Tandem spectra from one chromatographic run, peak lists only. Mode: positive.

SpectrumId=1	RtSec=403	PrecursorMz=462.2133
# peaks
add_peak(151.113, 100)
add_peak(307.176, 100)
add_peak(214.164, 89)
add_peak(460.268, 89)
add_peak(385.292, 85)
add_peak(443.285, 85)
add_peak(341.747, 84)
add_peak(441.117, 84)
add_peak(302.160, 82)
add_peak(389.166, 82)
add_peak(268.866, 78)
add_peak(265.139, 75)
add_peak(282.873, 75)
add_peak(419.217, 73)
add_peak(150.937, 67)
add_peak(173.133, 67)
add_peak(166.086, 65)
add_peak(349.282, 65)

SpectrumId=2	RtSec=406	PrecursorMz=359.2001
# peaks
add_peak(313.177, 100)
add_peak(272.173, 65)
add_peak(220.937, 64)
add_peak(231.134, 51)
add_peak(304.168, 37)
add_peak(289.184, 36)
add_peak(171.081, 27)
add_peak(273.173, 27)
add_peak(243.107, 24)
add_peak(357.158, 24)
add_peak(262.101, 23)
add_peak(213.125, 23)
add_peak(175.923, 23)
add_peak(341.265, 22)
add_peak(71.941, 21)
add_peak(311.186, 21)
add_peak(148.002, 20)
add_peak(232.139, 20)

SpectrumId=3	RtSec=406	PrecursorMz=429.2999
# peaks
add_peak(226.954, 100)
add_peak(211.070, 73)
add_peak(411.327, 71)
add_peak(359.205, 59)
add_peak(94.076, 54)
add_peak(287.197, 52)
add_peak(354.715, 50)
add_peak(169.103, 48)
add_peak(209.131, 46)
add_peak(365.238, 46)
add_peak(339.162, 45)
add_peak(411.151, 45)
add_peak(254.206, 43)
add_peak(97.066, 41)
add_peak(187.081, 41)
add_peak(188.152, 40)
add_peak(215.166, 40)
add_peak(427.353, 40)

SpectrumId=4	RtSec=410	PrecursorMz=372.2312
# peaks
add_peak(369.229, 100)
add_peak(133.103, 95)
add_peak(262.146, 93)
add_peak(370.380, 93)
add_peak(173.133, 84)
add_peak(183.114, 83)
add_peak(190.873, 83)
add_peak(221.112, 83)
add_peak(92.001, 81)
add_peak(268.252, 81)
add_peak(312.051, 81)
add_peak(211.009, 79)
add_peak(297.178, 79)
add_peak(169.098, 76)
add_peak(249.900, 76)
add_peak(281.245, 76)
add_peak(288.924, 76)
add_peak(304.969, 74)

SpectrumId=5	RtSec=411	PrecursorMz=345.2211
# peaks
add_peak(343.224, 100)
add_peak(301.217, 78)
add_peak(218.130, 77)
add_peak(270.310, 67)
add_peak(343.271, 66)
add_peak(234.158, 63)
add_peak(301.177, 55)
add_peak(311.675, 54)
add_peak(115.035, 52)
add_peak(232.926, 51)
add_peak(261.190, 51)
add_peak(302.077, 51)
add_peak(275.188, 50)
add_peak(294.205, 49)
add_peak(328.227, 44)
add_peak(220.147, 43)
add_peak(171.118, 42)
add_peak(251.098, 41)

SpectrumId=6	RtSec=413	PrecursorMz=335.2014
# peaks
add_peak(247.131, 100)
add_peak(206.129, 41)
add_peak(248.136, 23)
add_peak(219.136, 11)
add_peak(333.200, 9)
add_peak(207.099, 9)
add_peak(275.163, 9)
add_peak(318.218, 8)
add_peak(203.179, 7)
add_peak(191.104, 7)
add_peak(304.246, 7)
add_peak(289.173, 6)
add_peak(266.146, 5)
add_peak(205.117, 5)
add_peak(158.113, 5)
add_peak(317.210, 5)
add_peak(249.173, 5)
add_peak(124.008, 5)

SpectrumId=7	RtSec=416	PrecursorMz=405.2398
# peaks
add_peak(387.253, 100)
add_peak(403.245, 69)
add_peak(319.182, 51)
add_peak(289.147, 41)
add_peak(223.127, 39)
add_peak(211.154, 37)
add_peak(312.259, 37)
add_peak(319.207, 33)
add_peak(217.168, 27)
add_peak(276.139, 27)
add_peak(308.147, 26)
add_peak(402.235, 25)
add_peak(268.096, 24)
add_peak(271.194, 24)
add_peak(303.969, 24)
add_peak(335.219, 24)
add_peak(349.145, 24)
add_peak(121.067, 24)

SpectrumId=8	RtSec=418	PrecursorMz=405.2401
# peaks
add_peak(387.249, 100)
add_peak(319.189, 54)
add_peak(388.253, 23)
add_peak(389.267, 13)
add_peak(357.202, 11)
add_peak(320.191, 11)
add_peak(372.159, 8)
add_peak(177.094, 7)
add_peak(365.277, 7)
add_peak(136.083, 7)
add_peak(356.103, 7)
add_peak(358.236, 7)
add_peak(245.156, 6)
add_peak(319.250, 6)
add_peak(310.215, 6)
add_peak(133.100, 6)
add_peak(385.241, 6)
add_peak(335.220, 6)

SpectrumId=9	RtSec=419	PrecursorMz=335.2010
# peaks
add_peak(207.099, 100)
add_peak(208.104, 13)
add_peak(333.206, 11)
add_peak(134.030, 9)
add_peak(250.886, 8)
add_peak(206.086, 8)
add_peak(55.016, 8)
add_peak(195.104, 8)
add_peak(315.190, 8)
add_peak(155.065, 7)
add_peak(232.089, 7)
add_peak(159.110, 7)
add_peak(175.108, 7)
add_peak(145.104, 7)
add_peak(274.148, 7)
add_peak(248.138, 7)
add_peak(247.164, 7)
add_peak(249.187, 6)

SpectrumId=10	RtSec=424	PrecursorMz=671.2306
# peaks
add_peak(345.240, 100)
add_peak(346.245, 57)
add_peak(567.258, 17)
add_peak(584.266, 15)
add_peak(484.206, 13)
add_peak(611.125, 13)
add_peak(347.248, 12)
add_peak(255.102, 11)
add_peak(585.259, 11)
add_peak(669.405, 11)
add_peak(523.241, 10)
add_peak(376.897, 10)
add_peak(669.272, 10)
add_peak(296.925, 10)
add_peak(549.265, 10)
add_peak(349.169, 9)
add_peak(579.052, 9)
add_peak(287.097, 9)

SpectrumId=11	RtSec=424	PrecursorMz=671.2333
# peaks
add_peak(345.240, 100)
add_peak(346.242, 45)
add_peak(347.247, 17)
add_peak(483.193, 12)
add_peak(593.225, 11)
add_peak(653.271, 11)
add_peak(510.182, 8)
add_peak(466.235, 8)
add_peak(521.218, 7)
add_peak(626.264, 7)
add_peak(519.211, 7)
add_peak(584.266, 7)
add_peak(549.245, 7)
add_peak(425.189, 7)
add_peak(441.229, 7)
add_peak(522.234, 6)
add_peak(413.317, 6)
add_peak(586.301, 6)

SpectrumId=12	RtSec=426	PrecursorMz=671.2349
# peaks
add_peak(345.240, 100)
add_peak(346.243, 55)
add_peak(567.261, 22)
add_peak(483.203, 15)
add_peak(539.267, 15)
add_peak(584.262, 15)
add_peak(593.245, 14)
add_peak(611.254, 14)
add_peak(347.248, 14)
add_peak(653.268, 12)
add_peak(521.217, 12)
add_peak(594.237, 12)
add_peak(583.242, 10)
add_peak(440.221, 10)
add_peak(522.226, 10)
add_peak(585.260, 10)
add_peak(494.233, 9)
add_peak(107.087, 8)

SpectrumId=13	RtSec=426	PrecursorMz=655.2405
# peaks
add_peak(577.242, 100)
add_peak(521.222, 39)
add_peak(568.258, 39)
add_peak(578.247, 38)
add_peak(579.255, 31)
add_peak(637.261, 29)
add_peak(638.260, 29)
add_peak(605.252, 26)
add_peak(567.262, 25)
add_peak(550.216, 24)
add_peak(345.239, 24)
add_peak(580.262, 22)
add_peak(335.219, 21)
add_peak(492.214, 21)
add_peak(609.260, 21)
add_peak(440.226, 20)
add_peak(533.223, 19)
add_peak(624.287, 19)

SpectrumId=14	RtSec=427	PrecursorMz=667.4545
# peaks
add_peak(345.240, 100)
add_peak(346.245, 21)
add_peak(483.200, 9)
add_peak(584.262, 8)
add_peak(467.220, 6)
add_peak(567.260, 6)
add_peak(593.234, 6)
add_peak(565.265, 6)
add_peak(347.246, 5)
add_peak(653.274, 5)
add_peak(521.212, 5)
add_peak(326.912, 5)
add_peak(611.262, 5)
add_peak(321.233, 4)
add_peak(313.110, 4)
add_peak(317.219, 4)
add_peak(209.155, 4)
add_peak(387.249, 4)

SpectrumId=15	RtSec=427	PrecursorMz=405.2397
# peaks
add_peak(387.250, 100)
add_peak(389.200, 39)
add_peak(388.256, 29)
add_peak(223.133, 23)
add_peak(390.199, 17)
add_peak(403.244, 14)
add_peak(201.097, 13)
add_peak(304.112, 13)
add_peak(355.053, 12)
add_peak(345.189, 11)
add_peak(389.259, 11)
add_peak(297.148, 10)
add_peak(343.195, 10)
add_peak(402.366, 10)
add_peak(159.116, 10)
add_peak(281.243, 10)
add_peak(164.107, 9)
add_peak(298.206, 9)

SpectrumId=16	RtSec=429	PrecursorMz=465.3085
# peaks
add_peak(463.320, 100)
add_peak(462.236, 61)
add_peak(147.050, 42)
add_peak(220.043, 41)
add_peak(463.277, 39)
add_peak(133.101, 39)
add_peak(366.232, 39)
add_peak(197.084, 36)
add_peak(236.056, 35)
add_peak(375.199, 35)
add_peak(360.753, 34)
add_peak(423.281, 34)
add_peak(447.234, 32)
add_peak(463.291, 32)
add_peak(165.129, 32)
add_peak(377.245, 31)
add_peak(181.154, 30)
add_peak(253.186, 30)

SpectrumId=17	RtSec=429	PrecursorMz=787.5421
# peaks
add_peak(465.337, 100)
add_peak(345.240, 36)
add_peak(466.339, 25)
add_peak(346.247, 8)
add_peak(467.340, 8)
add_peak(465.144, 8)
add_peak(227.047, 7)
add_peak(250.133, 7)
add_peak(135.006, 7)
add_peak(173.078, 7)
add_peak(142.983, 7)
add_peak(506.357, 7)
add_peak(507.397, 6)
add_peak(196.004, 6)
add_peak(227.128, 6)
add_peak(318.244, 6)
add_peak(349.164, 6)
add_peak(393.256, 6)

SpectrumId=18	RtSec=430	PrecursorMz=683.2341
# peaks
add_peak(345.236, 100)
add_peak(665.260, 96)
add_peak(552.266, 53)
add_peak(579.258, 51)
add_peak(362.225, 48)
add_peak(369.235, 44)
add_peak(645.384, 43)
add_peak(449.136, 43)
add_peak(489.249, 43)
add_peak(226.951, 40)
add_peak(637.156, 40)
add_peak(337.094, 39)
add_peak(558.688, 39)
add_peak(580.270, 38)
add_peak(359.228, 38)
add_peak(385.245, 38)
add_peak(505.184, 38)
add_peak(414.856, 37)

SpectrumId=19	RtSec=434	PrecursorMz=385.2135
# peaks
add_peak(298.191, 100)
add_peak(257.150, 45)
add_peak(299.194, 20)
add_peak(258.158, 19)
add_peak(178.096, 16)
add_peak(367.221, 15)
add_peak(315.197, 14)
add_peak(339.190, 13)
add_peak(259.156, 12)
add_peak(236.099, 11)
add_peak(218.126, 10)
add_peak(170.052, 10)
add_peak(210.085, 9)
add_peak(191.108, 9)
add_peak(244.141, 9)
add_peak(227.098, 9)
add_peak(119.083, 9)
add_peak(330.181, 9)

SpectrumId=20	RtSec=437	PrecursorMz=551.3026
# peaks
add_peak(353.166, 100)
add_peak(548.318, 87)
add_peak(205.158, 72)
add_peak(204.156, 68)
add_peak(327.156, 66)
add_peak(548.385, 62)
add_peak(548.493, 62)
add_peak(301.147, 60)
add_peak(311.186, 60)
add_peak(369.235, 60)
add_peak(425.909, 60)
add_peak(455.397, 57)
add_peak(549.346, 57)
add_peak(202.066, 56)
add_peak(215.146, 56)
add_peak(355.814, 56)
add_peak(274.194, 54)
add_peak(417.254, 54)

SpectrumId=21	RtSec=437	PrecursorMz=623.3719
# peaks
add_peak(288.923, 100)
add_peak(621.442, 79)
add_peak(620.437, 78)
add_peak(273.081, 64)
add_peak(344.164, 59)
add_peak(345.239, 56)
add_peak(123.119, 54)
add_peak(214.064, 53)
add_peak(266.115, 53)
add_peak(296.167, 53)
add_peak(311.270, 53)
add_peak(315.194, 53)
add_peak(539.321, 52)
add_peak(581.163, 52)
add_peak(300.919, 51)
add_peak(172.118, 49)
add_peak(587.398, 49)
add_peak(404.859, 48)

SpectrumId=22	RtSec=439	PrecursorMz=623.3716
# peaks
add_peak(605.397, 100)
add_peak(286.313, 98)
add_peak(550.335, 84)
add_peak(295.169, 82)
add_peak(361.229, 74)
add_peak(492.264, 74)
add_peak(270.198, 67)
add_peak(276.069, 67)
add_peak(281.122, 66)
add_peak(340.681, 66)
add_peak(222.910, 65)
add_peak(257.077, 62)
add_peak(310.197, 62)
add_peak(338.180, 62)
add_peak(531.353, 61)
add_peak(180.116, 60)
add_peak(217.080, 60)
add_peak(387.166, 59)

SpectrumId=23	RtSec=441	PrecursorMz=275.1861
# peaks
add_peak(257.189, 100)
add_peak(91.055, 82)
add_peak(145.101, 60)
add_peak(147.115, 58)
add_peak(201.166, 54)
add_peak(107.085, 51)
add_peak(219.177, 51)
add_peak(203.145, 48)
add_peak(143.111, 41)
add_peak(166.079, 40)
add_peak(162.972, 40)
add_peak(219.138, 39)
add_peak(131.085, 38)
add_peak(149.095, 38)
add_peak(149.128, 38)
add_peak(246.139, 38)
add_peak(143.083, 37)
add_peak(209.201, 37)

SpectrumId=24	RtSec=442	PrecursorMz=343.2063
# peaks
add_peak(299.191, 100)
add_peak(253.192, 89)
add_peak(320.702, 81)
add_peak(131.085, 62)
add_peak(263.193, 60)
add_peak(211.108, 56)
add_peak(271.161, 48)
add_peak(273.200, 44)
add_peak(242.066, 43)
add_peak(97.977, 40)
add_peak(149.099, 40)
add_peak(160.124, 40)
add_peak(215.149, 39)
add_peak(201.128, 37)
add_peak(275.168, 37)
add_peak(327.196, 37)
add_peak(164.983, 36)
add_peak(183.113, 36)

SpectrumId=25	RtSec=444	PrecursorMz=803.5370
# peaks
add_peak(465.335, 100)
add_peak(466.337, 43)
add_peak(361.235, 19)
add_peak(362.233, 15)
add_peak(275.160, 12)
add_peak(467.336, 8)
add_peak(336.656, 6)
add_peak(234.157, 6)
add_peak(245.110, 5)
add_peak(351.204, 5)
add_peak(227.005, 5)
add_peak(254.912, 5)
add_peak(330.951, 5)
add_peak(132.056, 4)
add_peak(315.202, 4)
add_peak(205.093, 4)
add_peak(288.923, 4)
add_peak(652.814, 4)

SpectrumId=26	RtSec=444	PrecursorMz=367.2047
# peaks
add_peak(365.261, 100)
add_peak(348.249, 72)
add_peak(281.149, 65)
add_peak(329.107, 61)
add_peak(318.219, 60)
add_peak(338.880, 60)
add_peak(236.163, 55)
add_peak(320.186, 55)
add_peak(250.933, 54)
add_peak(293.212, 54)
add_peak(325.123, 54)
add_peak(275.197, 53)
add_peak(288.913, 53)
add_peak(314.153, 53)
add_peak(303.254, 51)
add_peak(326.103, 51)
add_peak(301.220, 49)
add_peak(95.085, 47)

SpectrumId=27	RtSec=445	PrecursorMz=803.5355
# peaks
add_peak(465.334, 100)
add_peak(466.334, 35)
add_peak(361.236, 21)
add_peak(275.161, 8)
add_peak(467.343, 8)
add_peak(320.157, 7)
add_peak(359.186, 7)
add_peak(767.836, 6)
add_peak(437.209, 6)
add_peak(206.012, 6)
add_peak(702.257, 6)
add_peak(379.180, 6)
add_peak(166.089, 6)
add_peak(231.107, 5)
add_peak(557.221, 5)
add_peak(649.721, 5)
add_peak(785.451, 5)
add_peak(799.468, 5)

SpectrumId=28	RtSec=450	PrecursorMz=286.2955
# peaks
add_peak(284.296, 100)
add_peak(223.139, 81)
add_peak(146.114, 78)
add_peak(284.335, 78)
add_peak(284.238, 72)
add_peak(240.872, 69)
add_peak(115.052, 63)
add_peak(257.061, 60)
add_peak(220.936, 59)
add_peak(154.174, 57)
add_peak(241.197, 51)
add_peak(268.302, 37)

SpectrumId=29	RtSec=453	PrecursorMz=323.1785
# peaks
add_peak(275.200, 100)
add_peak(135.080, 42)
add_peak(303.234, 35)
add_peak(321.238, 32)
add_peak(133.104, 32)
add_peak(185.134, 29)
add_peak(205.125, 28)
add_peak(150.097, 27)
add_peak(144.084, 26)
add_peak(257.192, 26)
add_peak(107.084, 25)
add_peak(142.087, 25)
add_peak(189.128, 25)
add_peak(201.134, 25)
add_peak(307.243, 25)
add_peak(155.112, 24)
add_peak(199.128, 24)
add_peak(201.168, 23)

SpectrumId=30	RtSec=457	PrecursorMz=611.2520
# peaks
add_peak(567.297, 100)
add_peak(503.238, 99)
add_peak(568.302, 85)
add_peak(539.269, 66)
add_peak(549.287, 51)
add_peak(609.347, 51)
add_peak(325.212, 45)
add_peak(414.228, 44)
add_peak(413.239, 44)
add_peak(451.214, 41)
add_peak(432.122, 33)
add_peak(504.245, 33)
add_peak(379.916, 31)
add_peak(550.295, 29)
add_peak(291.191, 28)
add_peak(373.227, 28)
add_peak(274.904, 28)
add_peak(219.105, 27)

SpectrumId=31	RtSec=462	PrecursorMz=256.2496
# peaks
add_peak(102.095, 100)
add_peak(193.090, 55)
add_peak(116.122, 54)
add_peak(123.126, 54)
add_peak(107.085, 45)
add_peak(188.092, 41)
add_peak(170.021, 40)
add_peak(182.950, 40)
add_peak(183.918, 38)
add_peak(195.136, 38)
add_peak(189.021, 36)
add_peak(97.063, 35)
add_peak(140.141, 35)
add_peak(133.105, 33)

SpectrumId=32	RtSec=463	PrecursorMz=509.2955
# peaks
add_peak(468.342, 100)
add_peak(507.795, 92)
add_peak(267.096, 90)
add_peak(507.311, 86)
add_peak(217.954, 81)
add_peak(400.789, 80)
add_peak(411.288, 80)
add_peak(420.297, 80)
add_peak(470.334, 78)
add_peak(325.205, 76)
add_peak(397.219, 75)
add_peak(303.147, 73)
add_peak(133.107, 71)
add_peak(306.998, 71)
add_peak(232.046, 69)
add_peak(259.065, 69)
add_peak(294.880, 69)
add_peak(444.223, 69)

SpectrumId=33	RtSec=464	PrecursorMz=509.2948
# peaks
add_peak(165.019, 100)
add_peak(170.081, 88)
add_peak(327.942, 85)
add_peak(456.225, 85)
add_peak(156.996, 83)
add_peak(203.182, 81)
add_peak(320.196, 80)
add_peak(371.269, 78)
add_peak(455.507, 78)
add_peak(226.949, 76)
add_peak(307.009, 76)
add_peak(464.260, 76)
add_peak(311.162, 75)
add_peak(443.888, 75)
add_peak(466.337, 75)
add_peak(390.478, 73)
add_peak(474.704, 71)
add_peak(220.034, 69)

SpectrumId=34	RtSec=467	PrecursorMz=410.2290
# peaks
add_peak(325.176, 100)
add_peak(220.115, 99)
add_peak(135.126, 64)
add_peak(329.187, 63)
add_peak(140.073, 57)
add_peak(178.123, 56)
add_peak(183.120, 55)
add_peak(204.965, 55)
add_peak(301.901, 53)
add_peak(164.057, 52)
add_peak(207.110, 52)
add_peak(234.122, 52)
add_peak(277.099, 52)
add_peak(377.241, 52)
add_peak(275.095, 51)
add_peak(241.203, 49)
add_peak(262.124, 49)
add_peak(301.210, 49)

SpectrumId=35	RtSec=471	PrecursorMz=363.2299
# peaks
add_peak(234.159, 100)
add_peak(235.165, 37)
add_peak(275.160, 32)
add_peak(158.965, 17)
add_peak(361.242, 16)
add_peak(235.129, 11)
add_peak(326.207, 10)
add_peak(346.248, 9)
add_peak(107.087, 8)
add_peak(226.951, 8)
add_peak(322.279, 8)
add_peak(105.072, 8)
add_peak(264.161, 7)
add_peak(274.165, 7)
add_peak(276.163, 7)
add_peak(346.276, 7)
add_peak(109.061, 7)
add_peak(245.151, 7)

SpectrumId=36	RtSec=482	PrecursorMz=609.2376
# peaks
add_peak(591.261, 100)
add_peak(503.241, 78)
add_peak(550.252, 71)
add_peak(476.213, 64)
add_peak(551.264, 60)
add_peak(522.268, 58)
add_peak(559.232, 56)
add_peak(477.227, 55)
add_peak(592.264, 55)
add_peak(560.236, 51)
add_peak(577.229, 48)
add_peak(422.254, 47)
add_peak(499.210, 45)
add_peak(94.875, 42)
add_peak(549.255, 42)
add_peak(535.233, 40)
add_peak(485.232, 39)
add_peak(430.130, 38)

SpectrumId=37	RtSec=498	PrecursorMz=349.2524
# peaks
add_peak(347.250, 100)
add_peak(303.237, 56)
add_peak(304.131, 53)
add_peak(193.067, 49)
add_peak(346.787, 45)
add_peak(131.087, 44)
add_peak(156.889, 44)
add_peak(249.180, 43)
add_peak(346.209, 43)
add_peak(197.078, 41)
add_peak(347.182, 41)
add_peak(95.092, 40)
add_peak(191.090, 40)
add_peak(252.116, 40)
add_peak(291.157, 40)
add_peak(99.083, 39)
add_peak(307.207, 39)
add_peak(129.074, 38)

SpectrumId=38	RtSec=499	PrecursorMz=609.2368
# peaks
add_peak(591.255, 100)
add_peak(559.231, 96)
add_peak(560.234, 83)
add_peak(550.258, 71)
add_peak(532.238, 69)
add_peak(531.241, 62)
add_peak(489.232, 59)
add_peak(549.256, 55)
add_peak(477.227, 52)
add_peak(592.260, 50)
add_peak(475.214, 49)
add_peak(476.224, 49)
add_peak(551.261, 49)
add_peak(506.264, 45)
add_peak(422.255, 44)
add_peak(578.238, 40)
add_peak(215.111, 39)
add_peak(226.952, 38)

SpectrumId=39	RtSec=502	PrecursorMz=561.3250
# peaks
add_peak(559.380, 100)
add_peak(288.923, 55)
add_peak(424.897, 41)
add_peak(188.991, 38)
add_peak(155.081, 36)
add_peak(223.115, 36)
add_peak(289.929, 35)
add_peak(226.949, 34)
add_peak(263.169, 33)
add_peak(129.072, 32)
add_peak(187.108, 32)
add_peak(356.936, 32)
add_peak(211.142, 32)
add_peak(241.130, 32)
add_peak(364.201, 32)
add_peak(334.188, 31)
add_peak(490.252, 31)
add_peak(363.196, 30)

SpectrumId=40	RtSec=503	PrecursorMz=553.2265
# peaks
add_peak(551.359, 100)
add_peak(181.160, 93)
add_peak(216.105, 71)
add_peak(151.118, 69)
add_peak(192.087, 62)
add_peak(193.081, 62)
add_peak(211.145, 60)
add_peak(431.097, 59)
add_peak(126.100, 57)
add_peak(207.105, 56)
add_peak(420.186, 56)
add_peak(150.065, 54)
add_peak(249.153, 54)
add_peak(535.378, 54)
add_peak(151.044, 53)
add_peak(343.195, 53)
add_peak(459.320, 53)
add_peak(486.927, 53)

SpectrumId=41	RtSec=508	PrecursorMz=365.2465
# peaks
add_peak(235.131, 100)
add_peak(177.124, 29)
add_peak(347.251, 23)
add_peak(226.953, 22)
add_peak(194.127, 21)
add_peak(158.965, 18)
add_peak(236.133, 15)
add_peak(362.316, 13)
add_peak(335.259, 13)
add_peak(137.063, 12)
add_peak(202.096, 12)
add_peak(223.132, 12)
add_peak(164.120, 12)
add_peak(123.039, 12)
add_peak(247.249, 11)
add_peak(224.133, 11)
add_peak(230.041, 11)
add_peak(286.310, 11)

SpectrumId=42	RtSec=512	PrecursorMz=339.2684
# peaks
add_peak(337.231, 100)
add_peak(337.106, 74)
add_peak(295.719, 62)
add_peak(157.101, 58)
add_peak(218.843, 58)
add_peak(310.671, 56)
add_peak(125.094, 55)
add_peak(293.120, 55)
add_peak(130.094, 53)
add_peak(203.109, 52)
add_peak(232.131, 50)
add_peak(297.210, 50)
add_peak(242.921, 49)
add_peak(147.117, 48)
add_peak(211.064, 47)
add_peak(243.179, 45)
add_peak(283.235, 45)
add_peak(219.126, 44)

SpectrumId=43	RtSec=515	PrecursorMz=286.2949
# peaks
add_peak(284.297, 100)
add_peak(139.123, 41)
add_peak(121.100, 38)
add_peak(265.158, 38)
add_peak(267.175, 38)
add_peak(197.174, 38)
add_peak(253.066, 35)
add_peak(263.201, 35)
add_peak(165.123, 34)
add_peak(226.906, 32)
add_peak(247.236, 31)
add_peak(268.266, 31)
add_peak(271.161, 31)
add_peak(275.987, 31)
add_peak(214.892, 30)
add_peak(220.936, 30)
add_peak(249.073, 29)
add_peak(252.212, 29)

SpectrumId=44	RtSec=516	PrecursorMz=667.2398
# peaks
add_peak(649.266, 100)
add_peak(650.264, 41)
add_peak(563.266, 26)
add_peak(589.242, 24)
add_peak(590.246, 23)
add_peak(517.225, 22)
add_peak(518.230, 20)
add_peak(621.266, 18)
add_peak(515.203, 17)
add_peak(551.254, 14)
add_peak(506.209, 13)
add_peak(519.238, 12)
add_peak(564.271, 12)
add_peak(580.262, 12)
add_peak(435.224, 11)
add_peak(651.270, 11)
add_peak(479.207, 11)
add_peak(537.276, 11)

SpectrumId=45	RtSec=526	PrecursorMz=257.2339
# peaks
add_peak(201.188, 100)
add_peak(237.219, 98)
add_peak(195.185, 74)
add_peak(159.136, 73)
add_peak(207.157, 64)
add_peak(208.135, 63)
add_peak(230.256, 63)
add_peak(115.076, 60)
add_peak(206.132, 58)
add_peak(145.121, 55)
add_peak(149.138, 55)
add_peak(229.218, 55)
add_peak(103.091, 54)
add_peak(175.140, 53)
add_peak(233.204, 52)
add_peak(117.092, 49)
add_peak(118.099, 49)
add_peak(131.110, 49)

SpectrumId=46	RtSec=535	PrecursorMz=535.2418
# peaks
add_peak(507.274, 100)
add_peak(436.255, 52)
add_peak(434.237, 52)
add_peak(447.215, 51)
add_peak(463.284, 45)
add_peak(435.256, 42)
add_peak(508.275, 38)
add_peak(448.253, 32)
add_peak(509.294, 27)
add_peak(419.179, 26)
add_peak(233.966, 25)
add_peak(508.237, 23)
add_peak(434.209, 22)
add_peak(236.132, 22)
add_peak(388.188, 21)
add_peak(409.723, 21)
add_peak(421.248, 21)
add_peak(460.113, 21)

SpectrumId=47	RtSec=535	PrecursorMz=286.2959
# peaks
add_peak(284.294, 100)
add_peak(173.872, 8)
add_peak(220.931, 7)
add_peak(247.095, 7)
add_peak(107.085, 6)
add_peak(216.052, 6)

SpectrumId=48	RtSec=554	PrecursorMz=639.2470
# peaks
add_peak(552.278, 100)
add_peak(561.256, 54)
add_peak(508.276, 51)
add_peak(465.231, 51)
add_peak(621.257, 47)
add_peak(535.271, 44)
add_peak(503.242, 42)
add_peak(421.233, 40)
add_peak(509.287, 39)
add_peak(504.248, 38)
add_peak(548.110, 33)
add_peak(580.263, 33)
add_peak(595.287, 33)
add_peak(283.254, 32)
add_peak(388.219, 29)
add_peak(579.260, 29)
add_peak(500.902, 28)
add_peak(105.047, 27)

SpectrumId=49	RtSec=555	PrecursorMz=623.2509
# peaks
add_peak(592.261, 100)
add_peak(301.175, 84)
add_peak(545.249, 76)
add_peak(621.370, 74)
add_peak(518.222, 68)
add_peak(573.243, 63)
add_peak(352.889, 62)
add_peak(421.236, 56)
add_peak(514.227, 53)
add_peak(354.895, 52)
add_peak(449.229, 49)
add_peak(621.326, 48)
add_peak(224.133, 47)
add_peak(231.111, 47)
add_peak(509.306, 47)
add_peak(605.406, 45)
add_peak(602.706, 44)
add_peak(438.371, 42)

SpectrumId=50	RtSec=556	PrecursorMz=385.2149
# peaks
add_peak(382.441, 100)
add_peak(383.277, 81)
add_peak(382.403, 67)
add_peak(383.221, 47)
add_peak(344.228, 43)
add_peak(184.885, 40)
add_peak(220.932, 39)
add_peak(223.091, 38)
add_peak(343.264, 36)
add_peak(342.314, 35)
add_peak(337.939, 33)

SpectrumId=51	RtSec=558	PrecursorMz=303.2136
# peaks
add_peak(301.129, 100)
add_peak(301.209, 67)
add_peak(193.090, 33)
add_peak(141.111, 33)
add_peak(202.879, 32)
add_peak(223.870, 31)
add_peak(260.085, 31)
add_peak(287.198, 31)
add_peak(285.198, 30)
add_peak(271.155, 29)
add_peak(159.118, 28)
add_peak(231.213, 28)
add_peak(262.895, 28)
add_peak(301.092, 28)
add_peak(190.016, 26)
add_peak(236.258, 26)
add_peak(156.991, 25)
add_peak(190.774, 24)

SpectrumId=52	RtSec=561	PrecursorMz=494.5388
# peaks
add_peak(288.919, 100)
add_peak(221.119, 67)
add_peak(226.952, 64)
add_peak(335.177, 64)
add_peak(362.934, 55)
add_peak(399.003, 55)
add_peak(336.202, 54)
add_peak(487.885, 53)
add_peak(87.915, 49)
add_peak(298.150, 49)
add_peak(311.109, 49)
add_peak(208.065, 45)
add_peak(340.953, 45)
add_peak(492.099, 43)
add_peak(193.084, 41)
add_peak(385.703, 41)
add_peak(455.320, 41)
add_peak(167.104, 41)

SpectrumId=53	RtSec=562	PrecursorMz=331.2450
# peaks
add_peak(285.223, 100)
add_peak(267.211, 75)
add_peak(131.086, 50)
add_peak(147.118, 48)
add_peak(121.101, 46)
add_peak(257.192, 44)
add_peak(159.115, 39)
add_peak(209.152, 37)
add_peak(161.135, 35)
add_peak(149.095, 34)
add_peak(157.102, 32)
add_peak(235.171, 30)
add_peak(268.220, 29)
add_peak(286.224, 28)
add_peak(105.070, 23)
add_peak(124.126, 23)
add_peak(175.110, 22)
add_peak(135.120, 21)

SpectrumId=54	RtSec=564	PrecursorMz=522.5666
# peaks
add_peak(266.284, 100)
add_peak(520.579, 94)
add_peak(385.234, 90)
add_peak(491.709, 88)
add_peak(219.067, 86)
add_peak(320.859, 86)
add_peak(406.853, 82)
add_peak(258.176, 78)
add_peak(157.101, 73)

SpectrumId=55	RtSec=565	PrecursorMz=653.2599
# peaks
add_peak(609.305, 100)
add_peak(337.274, 78)
add_peak(503.237, 56)
add_peak(450.829, 38)
add_peak(549.278, 36)
add_peak(610.310, 35)
add_peak(651.284, 32)
add_peak(635.289, 24)
add_peak(338.278, 21)
add_peak(333.117, 20)
add_peak(477.254, 20)
add_peak(301.220, 18)
add_peak(242.925, 18)
add_peak(339.284, 18)
add_peak(451.291, 18)
add_peak(572.814, 18)
add_peak(508.231, 18)
add_peak(172.059, 17)

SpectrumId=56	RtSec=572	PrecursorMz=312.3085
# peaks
add_peak(243.944, 100)
add_peak(107.972, 74)
add_peak(263.101, 69)
add_peak(276.970, 58)
add_peak(226.999, 52)
add_peak(310.169, 52)
add_peak(111.116, 51)
add_peak(148.114, 51)
add_peak(310.124, 47)
add_peak(242.252, 46)
add_peak(270.273, 46)
add_peak(253.100, 45)
add_peak(269.114, 45)
add_peak(270.107, 45)
add_peak(126.951, 43)
add_peak(292.303, 43)
add_peak(159.973, 42)
add_peak(272.908, 42)

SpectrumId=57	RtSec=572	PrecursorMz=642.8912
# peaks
add_peak(639.955, 100)
add_peak(606.415, 83)
add_peak(528.287, 78)
add_peak(134.085, 59)
add_peak(412.177, 59)
add_peak(639.357, 59)
add_peak(361.097, 53)
add_peak(363.086, 53)
add_peak(588.977, 53)
add_peak(303.064, 52)
add_peak(389.173, 50)
add_peak(451.104, 49)
add_peak(184.893, 48)
add_peak(362.935, 48)
add_peak(576.783, 48)
add_peak(273.108, 47)
add_peak(504.294, 47)
add_peak(238.915, 45)

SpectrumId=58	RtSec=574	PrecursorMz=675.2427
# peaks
add_peak(549.286, 100)
add_peak(550.287, 39)
add_peak(571.265, 28)
add_peak(616.266, 17)
add_peak(551.291, 12)
add_peak(498.206, 12)
add_peak(599.255, 12)
add_peak(421.239, 10)
add_peak(572.271, 10)
add_peak(503.245, 8)
add_peak(588.295, 8)
add_peak(544.270, 8)
add_peak(632.304, 7)
add_peak(631.290, 7)
add_peak(584.231, 7)
add_peak(598.246, 6)
add_peak(158.963, 6)
add_peak(449.268, 6)

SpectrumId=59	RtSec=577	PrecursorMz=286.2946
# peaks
add_peak(203.111, 100)
add_peak(273.151, 82)
add_peak(284.296, 82)
add_peak(107.085, 81)
add_peak(284.330, 79)
add_peak(176.050, 66)
add_peak(111.116, 64)
add_peak(187.007, 64)
add_peak(215.891, 63)
add_peak(220.935, 61)
add_peak(175.114, 56)

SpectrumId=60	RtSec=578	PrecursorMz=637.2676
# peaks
add_peak(559.266, 100)
add_peak(531.241, 64)
add_peak(587.266, 58)
add_peak(503.234, 57)
add_peak(407.221, 53)
add_peak(560.273, 49)
add_peak(226.952, 44)
add_peak(362.924, 43)
add_peak(620.290, 43)
add_peak(549.276, 42)
add_peak(619.287, 42)
add_peak(621.319, 38)
add_peak(560.229, 37)
add_peak(422.241, 36)
add_peak(459.209, 36)
add_peak(475.220, 34)
add_peak(430.909, 33)
add_peak(588.263, 33)

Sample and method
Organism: Cyanobacteria
MS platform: maXis
Study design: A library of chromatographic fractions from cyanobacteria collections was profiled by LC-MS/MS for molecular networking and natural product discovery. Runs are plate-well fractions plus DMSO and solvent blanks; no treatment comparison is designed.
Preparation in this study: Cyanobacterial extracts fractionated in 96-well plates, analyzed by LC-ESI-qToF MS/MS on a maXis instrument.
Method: LC-ESI-qToF MS/MS, maXis
Dataset: Cyanobacteria
Repository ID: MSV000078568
